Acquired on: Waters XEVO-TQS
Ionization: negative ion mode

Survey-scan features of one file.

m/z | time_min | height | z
115.232 | 4.61 | 2.0e6 | -
211.777 | 4.61 | 1.9e6 | -
146.859 | 4.61 | 1.8e6 | -
114.720 | 4.61 | 1.7e6 | -
117.025 | 4.61 | 1.6e6 | -
217.475 | 4.61 | 1.6e6 | -
146.987 | 4.61 | 1.4e6 | -
116.512 | 4.61 | 1.2e6 | -
210.625 | 4.66 | 5.2e6 | -
61.515 | 4.66 | 5.0e6 | -
210.881 | 4.66 | 4.2e6 | -
210.497 | 4.66 | 3.1e6 | -
232.583 | 4.66 | 2.0e6 | -
147.115 | 4.66 | 1.7e6 | -
117.153 | 4.66 | 1.6e6 | -
232.711 | 4.66 | 1.5e6 | -
284.118 | 4.66 | 1.5e6 | -
212.033 | 4.66 | 1.4e6 | -
211.841 | 4.66 | 1.4e6 | -
123.811 | 4.66 | 1.3e6 | -
210.945 | 4.70 | 7.7e6 | -
211.073 | 4.70 | 7.0e6 | -
211.137 | 4.70 | 6.0e6 | -
211.009 | 4.70 | 5.8e6 | -
211.201 | 4.70 | 5.2e6 | -
210.689 | 4.70 | 4.6e6 | -
210.753 | 4.70 | 4.1e6 | -
211.393 | 4.70 | 2.9e6 | -
202.750 | 4.70 | 1.5e6 | -
217.923 | 4.70 | 1.2e6 | -
210.817 | 4.74 | 8.0e6 | -
210.561 | 4.74 | 4.0e6 | -
210.433 | 4.74 | 2.4e6 | -
141.738 | 4.83 | 9.9e6 | -
141.610 | 4.83 | 8.9e6 | -
141.802 | 4.83 | 8.7e6 | -
141.545 | 4.83 | 5.9e6 | -
389.040 | 4.88 | 1.0e7 | -
738.793 | 4.88 | 1.0e7 | -
222.404 | 4.88 | 9.9e6 | -
142.250 | 4.88 | 9.1e6 | -
223.429 | 4.88 | 8.7e6 | -
59.338 | 4.88 | 8.1e6 | -
306.332 | 4.88 | 7.9e6 | -
142.314 | 4.88 | 6.7e6 | -
462.912 | 4.88 | 2.9e6 | -
344.422 | 4.88 | 2.1e6 | -
656.863 | 4.92 | 1.0e7 | -
656.991 | 4.92 | 9.8e6 | -
738.729 | 4.92 | 9.5e6 | -
738.281 | 4.92 | 8.6e6 | -
738.985 | 4.92 | 8.2e6 | -
656.799 | 4.92 | 8.1e6 | -
574.995 | 4.92 | 6.9e6 | -
739.113 | 4.92 | 6.7e6 | -
574.611 | 4.92 | 6.5e6 | -
426.617 | 4.92 | 6.5e6 | -
657.055 | 4.92 | 5.8e6 | -
574.547 | 4.92 | 5.0e6 | -
574.803 | 4.92 | 4.9e6 | -
574.675 | 4.92 | 4.8e6 | -
574.867 | 4.92 | 4.7e6 | -
574.483 | 4.92 | 4.6e6 | -
344.806 | 4.92 | 4.5e6 | -
426.873 | 4.92 | 4.4e6 | -
344.998 | 4.92 | 4.4e6 | -
410.549 | 4.92 | 4.3e6 | -
575.059 | 4.92 | 4.2e6 | -
344.678 | 4.92 | 4.0e6 | -
574.931 | 4.92 | 4.0e6 | -
426.553 | 4.92 | 3.9e6 | -
344.742 | 4.92 | 3.9e6 | -
410.933 | 4.92 | 3.8e6 | -
574.739 | 4.92 | 3.7e6 | -
508.744 | 4.92 | 3.7e6 | -
426.681 | 4.92 | 3.5e6 | -
492.998 | 4.92 | 3.5e6 | -
574.419 | 4.92 | 3.3e6 | -
345.190 | 4.92 | 3.2e6 | -
344.934 | 4.92 | 3.2e6 | -
492.742 | 4.92 | 3.2e6 | -
410.741 | 4.92 | 3.1e6 | -
410.421 | 4.92 | 3.1e6 | -
344.614 | 4.92 | 2.9e6 | -
344.870 | 4.92 | 2.9e6 | -
410.613 | 4.92 | 2.7e6 | -
508.680 | 4.92 | 2.5e6 | -
344.486 | 4.92 | 2.5e6 | -
426.425 | 4.92 | 2.5e6 | -
344.550 | 4.96 | 3.1e6 | -
179.126 | 5.01 | 1.0e7 | -
179.190 | 5.01 | 8.3e6 | -
283.030 | 5.01 | 4.7e6 | -
150.893 | 5.01 | 3.2e6 | -
179.447 | 5.01 | 2.7e6 | -
298.970 | 5.01 | 2.6e6 | -
118.689 | 5.01 | 2.0e6 | -
179.062 | 5.05 | 9.8e6 | -
178.934 | 5.05 | 8.4e6 | -
178.678 | 5.05 | 7.7e6 | -
178.614 | 5.05 | 7.3e6 | -
178.550 | 5.05 | 6.1e6 | -
200.829 | 5.05 | 5.7e6 | -
179.382 | 5.05 | 3.9e6 | -
201.342 | 5.05 | 3.9e6 | -
117.089 | 5.05 | 3.4e6 | -
254.734 | 5.05 | 3.3e6 | -
449.789 | 5.05 | 3.1e6 | -
147.179 | 5.05 | 2.7e6 | -
298.842 | 5.05 | 1.5e6 | -
179.254 | 5.10 | 8.3e6 | -
178.742 | 5.10 | 8.2e6 | -
200.573 | 5.10 | 3.3e6 | -
151.149 | 5.10 | 3.0e6 | -
450.173 | 5.10 | 2.4e6 | -
146.859 | 5.10 | 2.4e6 | -
135.975 | 5.10 | 1.5e6 | -
135.911 | 5.10 | 9.3e5 | -
179.318 | 5.14 | 5.6e6 | -
254.862 | 5.14 | 4.4e6 | -
146.795 | 5.14 | 4.2e6 | -
478.275 | 5.14 | 2.9e6 | -
115.104 | 5.14 | 2.8e6 | -
146.603 | 5.14 | 2.7e6 | -
450.558 | 5.14 | 2.6e6 | -
449.725 | 5.14 | 2.1e6 | -
180.215 | 5.14 | 2.0e6 | -
146.539 | 5.14 | 1.9e6 | -
284.182 | 5.14 | 1.9e6 | -
179.959 | 5.14 | 1.7e6 | -
232.775 | 5.14 | 1.5e6 | -
479.363 | 5.14 | 1.5e6 | -
498.503 | 5.14 | 1.4e6 | -
60.235 | 5.14 | 1.3e6 | -
256.142 | 5.14 | 1.1e6 | -
253.261 | 5.14 | 1.1e6 | -
283.926 | 5.14 | 1.1e6 | -
158.832 | 5.14 | 1.1e6 | -
151.085 | 5.18 | 4.3e6 | -
283.094 | 5.18 | 4.0e6 | -
450.302 | 5.18 | 2.9e6 | -
146.987 | 5.18 | 2.7e6 | -
450.430 | 5.18 | 2.5e6 | -
283.542 | 5.18 | 2.5e6 | -
147.051 | 5.18 | 2.0e6 | -
123.747 | 5.18 | 1.8e6 | -
150.509 | 5.18 | 1.6e6 | -
299.162 | 5.18 | 1.5e6 | -
174.709 | 5.18 | 1.5e6 | -
158.896 | 5.18 | 1.5e6 | -
171.892 | 5.18 | 9.1e5 | -
232.711 | 5.18 | 8.4e5 | -
216.771 | 5.23 | 8.3e6 | -
61.579 | 5.23 | 6.2e6 | -
450.045 | 5.23 | 3.2e6 | -
146.923 | 5.23 | 2.5e6 | -
202.238 | 5.23 | 2.2e6 | -
477.827 | 5.23 | 2.0e6 | -
116.640 | 5.23 | 2.0e6 | -
179.831 | 5.23 | 1.8e6 | -
451.518 | 5.23 | 1.7e6 | -
255.694 | 5.23 | 1.5e6 | -
136.936 | 5.23 | 1.4e6 | -
283.734 | 5.23 | 1.2e6 | -
158.447 | 5.23 | 9.8e5 | -
136.616 | 5.23 | 9.2e5 | -
216.642 | 5.27 | 7.8e6 | -
450.622 | 5.27 | 4.0e6 | -
178.486 | 5.27 | 3.5e6 | -
450.494 | 5.27 | 2.6e6 | -
201.406 | 5.27 | 2.5e6 | -
202.622 | 5.27 | 2.1e6 | -
202.110 | 5.27 | 2.0e6 | -
283.606 | 5.27 | 1.9e6 | -
116.448 | 5.27 | 1.6e6 | -
498.695 | 5.27 | 1.5e6 | -
478.915 | 5.27 | 1.5e6 | -
128.101 | 5.27 | 1.5e6 | -
88.982 | 5.27 | 1.4e6 | -
154.926 | 5.27 | 1.4e6 | -
137.128 | 5.27 | 1.4e6 | -
253.454 | 5.27 | 1.4e6 | -
256.078 | 5.27 | 1.3e6 | -
253.005 | 5.27 | 1.2e6 | -
172.916 | 5.27 | 1.1e6 | -
241.290 | 5.27 | 1.1e6 | -
59.722 | 5.27 | 1.0e6 | -
282.966 | 5.31 | 4.9e6 | -
200.637 | 5.31 | 4.6e6 | -
283.350 | 5.31 | 3.7e6 | -
450.237 | 5.31 | 3.4e6 | -
151.213 | 5.31 | 3.3e6 | -
449.917 | 5.31 | 3.0e6 | -
449.981 | 5.31 | 2.7e6 | -
450.366 | 5.31 | 2.7e6 | -
451.006 | 5.31 | 1.5e6 | -
203.070 | 5.31 | 1.4e6 | -
123.683 | 5.31 | 9.7e5 | -
124.131 | 5.31 | 8.9e5 | -
449.853 | 5.36 | 3.0e6 | -
450.686 | 5.36 | 2.0e6 | -
252.813 | 5.36 | 1.7e6 | -
159.024 | 5.36 | 1.2e6 | -
237.065 | 5.36 | 1.1e6 | -
60.107 | 5.36 | 1.1e6 | -
255.310 | 5.40 | 5.2e6 | -
478.211 | 5.40 | 2.9e6 | -
254.606 | 5.40 | 2.2e6 | -
154.670 | 5.40 | 1.4e6 | -
137.256 | 5.40 | 1.2e6 | -
255.246 | 5.45 | 5.2e6 | -
201.086 | 5.45 | 5.2e6 | -
216.514 | 5.45 | 4.8e6 | -
255.502 | 5.45 | 4.0e6 | -
201.278 | 5.45 | 3.3e6 | -
137.064 | 5.45 | 2.3e6 | -
233.160 | 5.45 | 1.7e6 | -
196.796 | 5.45 | 1.6e6 | -
179.511 | 5.45 | 1.5e6 | -
180.087 | 5.45 | 1.4e6 | -
253.069 | 5.45 | 1.3e6 | -
255.758 | 5.45 | 1.2e6 | -
451.134 | 5.45 | 1.2e6 | -
220.932 | 5.45 | 1.2e6 | -
187.001 | 5.45 | 8.6e5 | -
201.150 | 5.49 | 4.9e6 | -
255.438 | 5.49 | 4.0e6 | -
150.957 | 5.49 | 3.7e6 | -
150.765 | 5.49 | 3.5e6 | -
479.043 | 5.49 | 2.0e6 | -
498.759 | 5.49 | 1.7e6 | -
284.054 | 5.49 | 1.4e6 | -
202.814 | 5.49 | 1.2e6 | -
284.118 | 5.49 | 1.0e6 | -
498.951 | 5.49 | 9.9e5 | -
62.091 | 5.53 | 7.4e6 | -
283.414 | 5.53 | 3.3e6 | -
217.347 | 5.53 | 3.3e6 | -
477.891 | 5.53 | 1.9e6 | -
180.023 | 5.53 | 1.8e6 | -
450.750 | 5.53 | 1.2e6 | -
201.790 | 5.53 | 1.2e6 | -
217.475 | 5.53 | 8.5e5 | -
120.994 | 5.58 | 8.2e6 | -
120.738 | 5.58 | 5.4e6 | -
216.450 | 5.58 | 3.5e6 | -
151.021 | 5.58 | 2.9e6 | -
150.573 | 5.58 | 2.7e6 | -
216.386 | 5.58 | 2.7e6 | -
478.467 | 5.58 | 2.3e6 | -
218.051 | 5.58 | 2.0e6 | -
478.787 | 5.58 | 1.8e6 | -
127.973 | 5.58 | 1.5e6 | -
123.555 | 5.58 | 1.5e6 | -
124.067 | 5.58 | 1.4e6 | -
154.734 | 5.58 | 1.4e6 | -
95.256 | 5.58 | 1.2e6 | -
186.937 | 5.58 | 1.2e6 | -
135.655 | 5.58 | 1.1e6 | -
451.390 | 5.58 | 1.0e6 | -
264.977 | 5.58 | 1.0e6 | -
164.529 | 5.62 | 8.7e6 | -
121.122 | 5.62 | 7.9e6 | -
120.866 | 5.62 | 7.7e6 | -
121.058 | 5.62 | 7.5e6 | -
244.875 | 5.62 | 7.0e6 | -
120.802 | 5.62 | 6.9e6 | -
165.362 | 5.62 | 6.4e6 | -
244.811 | 5.62 | 5.5e6 | -
121.314 | 5.62 | 4.1e6 | -
120.482 | 5.62 | 3.0e6 | -
165.810 | 5.62 | 2.1e6 | -
118.753 | 5.62 | 1.9e6 | -
256.014 | 5.62 | 1.6e6 | -
217.987 | 5.62 | 1.3e6 | -
168.627 | 5.62 | 1.0e6 | -
121.954 | 5.62 | 1.0e6 | -
136.744 | 5.62 | 1.0e6 | -
478.851 | 5.62 | 9.9e5 | -
124.131 | 5.62 | 9.2e5 | -
127.845 | 5.62 | 9.0e5 | -
121.186 | 5.67 | 8.4e6 | -
164.465 | 5.67 | 7.2e6 | -
244.619 | 5.67 | 6.7e6 | -
244.939 | 5.67 | 6.6e6 | -
121.250 | 5.67 | 6.4e6 | -
245.067 | 5.67 | 6.1e6 | -
244.747 | 5.67 | 5.4e6 | -
245.195 | 5.67 | 5.4e6 | -
120.610 | 5.67 | 5.4e6 | -
245.003 | 5.67 | 5.3e6 | -
244.491 | 5.67 | 5.2e6 | -
244.555 | 5.67 | 4.9e6 | -
245.259 | 5.67 | 4.8e6 | -
165.426 | 5.67 | 4.6e6 | -
120.674 | 5.67 | 4.4e6 | -
244.683 | 5.67 | 3.9e6 | -
164.401 | 5.67 | 2.9e6 | -
478.531 | 5.67 | 2.3e6 | -
165.874 | 5.67 | 2.1e6 | -
179.895 | 5.67 | 1.7e6 | -
156.719 | 5.67 | 1.5e6 | -
398.771 | 5.67 | 1.4e6 | -
136.680 | 5.67 | 1.1e6 | -
283.478 | 5.71 | 3.1e6 | -
478.339 | 5.71 | 2.7e6 | -
61.451 | 5.71 | 2.6e6 | -
174.773 | 5.71 | 2.1e6 | -
115.232 | 5.71 | 1.8e6 | -
253.390 | 5.71 | 1.8e6 | -
166.194 | 5.71 | 1.7e6 | -
165.938 | 5.71 | 1.4e6 | -
116.512 | 5.71 | 1.4e6 | -
451.582 | 5.71 | 8.8e5 | -
256.334 | 5.71 | 8.8e5 | -
201.470 | 5.71 | 8.1e5 | -
120.546 | 5.75 | 3.5e6 | -
166.002 | 5.75 | 3.4e6 | -
201.854 | 5.75 | 1.7e6 | -
255.822 | 5.75 | 1.7e6 | -
201.918 | 5.75 | 1.6e6 | -
166.130 | 5.75 | 1.4e6 | -
202.174 | 5.75 | 1.4e6 | -
120.418 | 5.75 | 1.2e6 | -
169.011 | 5.75 | 1.1e6 | -
135.847 | 5.75 | 1.1e6 | -
255.374 | 5.80 | 4.4e6 | -
165.682 | 5.80 | 2.2e6 | -
284.374 | 5.80 | 1.9e6 | -
283.862 | 5.80 | 1.5e6 | -
175.157 | 5.80 | 1.5e6 | -
116.448 | 5.80 | 1.4e6 | -
202.046 | 5.80 | 1.2e6 | -
201.982 | 5.80 | 1.1e6 | -
60.043 | 5.80 | 1.1e6 | -
158.832 | 5.80 | 9.8e5 | -
62.347 | 5.80 | 8.9e5 | -
61.963 | 5.84 | 6.3e6 | -
61.707 | 5.84 | 5.8e6 | -
255.054 | 5.84 | 4.7e6 | -
121.378 | 5.84 | 3.0e6 | -
477.699 | 5.84 | 2.2e6 | -
114.528 | 5.84 | 2.1e6 | -
255.630 | 5.84 | 1.3e6 | -
255.886 | 5.84 | 1.0e6 | -
254.926 | 5.89 | 5.8e6 | -
450.109 | 5.89 | 3.0e6 | -
137.192 | 5.89 | 1.0e6 | -
282.646 | 5.93 | 2.3e6 | -
232.839 | 5.93 | 1.8e6 | -
233.031 | 5.93 | 1.5e6 | -
451.326 | 5.93 | 1.5e6 | -
196.860 | 5.93 | 7.7e5 | -
210.881 | 5.97 | 9.7e6 | -
210.945 | 5.97 | 9.1e6 | -
120.930 | 5.97 | 7.2e6 | -
211.073 | 5.97 | 7.2e6 | -
210.625 | 5.97 | 6.5e6 | -
210.497 | 5.97 | 5.9e6 | -
211.329 | 5.97 | 3.9e6 | -
232.967 | 5.97 | 2.4e6 | -
211.713 | 5.97 | 2.4e6 | -
232.903 | 5.97 | 1.6e6 | -
232.519 | 5.97 | 1.5e6 | -
256.270 | 5.97 | 1.5e6 | -
450.814 | 5.97 | 1.4e6 | -
202.750 | 5.97 | 1.1e6 | -
197.116 | 5.97 | 9.0e5 | -
203.134 | 5.97 | 8.7e5 | -
478.083 | 6.02 | 2.6e6 | -
210.433 | 6.02 | 2.1e6 | -
477.955 | 6.02 | 2.1e6 | -
119.201 | 6.02 | 1.8e6 | -
211.841 | 6.02 | 1.8e6 | -
449.661 | 6.02 | 1.7e6 | -
498.823 | 6.02 | 1.6e6 | -
242.122 | 6.02 | 1.4e6 | -
174.517 | 6.02 | 1.2e6 | -
123.939 | 6.02 | 7.8e5 | -
59.914 | 6.02 | 7.5e5 | -
478.019 | 6.06 | 2.4e6 | -
173.172 | 6.06 | 2.3e6 | -
121.442 | 6.06 | 1.6e6 | -
134.823 | 6.06 | 1.1e6 | -
197.885 | 6.06 | 9.2e5 | -
62.027 | 6.11 | 6.9e6 | -
61.771 | 6.11 | 6.0e6 | -
61.515 | 6.11 | 4.7e6 | -
146.731 | 6.11 | 2.0e6 | -
256.078 | 6.11 | 1.7e6 | -
478.915 | 6.11 | 1.6e6 | -
124.003 | 6.11 | 1.3e6 | -
166.258 | 6.11 | 1.1e6 | -
179.639 | 6.11 | 9.1e5 | -
61.835 | 6.15 | 7.5e6 | -
244.747 | 6.15 | 6.5e6 | -
137.000 | 6.15 | 1.9e6 | -
284.118 | 6.15 | 1.8e6 | -
256.014 | 6.15 | 1.4e6 | -
154.542 | 6.15 | 1.3e6 | -
